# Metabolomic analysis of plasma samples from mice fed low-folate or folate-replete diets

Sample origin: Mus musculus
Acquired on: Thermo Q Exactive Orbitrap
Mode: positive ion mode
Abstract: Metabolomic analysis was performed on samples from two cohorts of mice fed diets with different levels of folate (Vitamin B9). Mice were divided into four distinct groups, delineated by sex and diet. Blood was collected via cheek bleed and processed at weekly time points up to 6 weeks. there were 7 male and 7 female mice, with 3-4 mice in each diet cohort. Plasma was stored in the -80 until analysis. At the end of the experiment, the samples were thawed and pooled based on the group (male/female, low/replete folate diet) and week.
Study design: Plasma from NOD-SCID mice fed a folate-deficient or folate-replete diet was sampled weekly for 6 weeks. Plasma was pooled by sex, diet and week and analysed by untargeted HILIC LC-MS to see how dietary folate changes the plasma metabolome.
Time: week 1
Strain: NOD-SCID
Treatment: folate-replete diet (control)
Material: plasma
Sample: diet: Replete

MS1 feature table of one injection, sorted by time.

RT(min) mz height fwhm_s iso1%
17.93 447.347 2.9e5 18 -
17.93 719.302 2.8e5 9 -
17.93 520.340 2.6e5 13 -
17.93 320.904 2.6e5 14 -
17.93 191.128 2.3e5 292 -
17.93 907.276 2.3e5 7 83
17.93 158.087 2.0e5 23 -
17.93 317.996 2.0e5 17 -
17.93 75.200 1.9e5 11 -
17.93 770.311 1.8e5 10 -
17.95 319.903 4.7e5 13 -
17.95 677.811 3.3e5 13 -
17.95 235.128 1.9e5 16 -
17.95 783.776 1.9e5 15 -
17.95 979.764 1.8e5 9 -
17.97 864.781 6.2e5 11 -
17.97 128.970 5.6e5 14 -
17.97 296.051 4.7e5 29 -
17.97 793.763 3.4e5 18 -
17.97 465.885 3.3e5 14 -
17.97 128.967 2.5e5 12 -
17.97 436.356 1.7e5 8 -
17.97 290.269 1.5e5 303 -
17.97 186.957 1.3e5 15 -
17.97 209.973 1.3e5 8 -
17.99 73.065 6.6e5 358 -
17.99 274.935 3.0e5 18 -
17.99 214.149 2.5e5 18 -
17.99 101.060 2.2e5 231 -
17.99 123.055 1.5e5 123 -
18.01 170.950 3.2e5 18 -
18.01 327.008 1.9e5 123 -
18.01 180.964 1.7e5 15 -
18.01 214.028 1.4e5 10 -
18.01 261.121 1.2e5 14 -
18.05 194.115 3.8e5 34 -
18.05 140.971 2.0e5 14 -
18.07 226.904 1.1e5 7 -
18.09 152.128 2.7e5 131 -
18.09 434.334 9.8e4 6 -
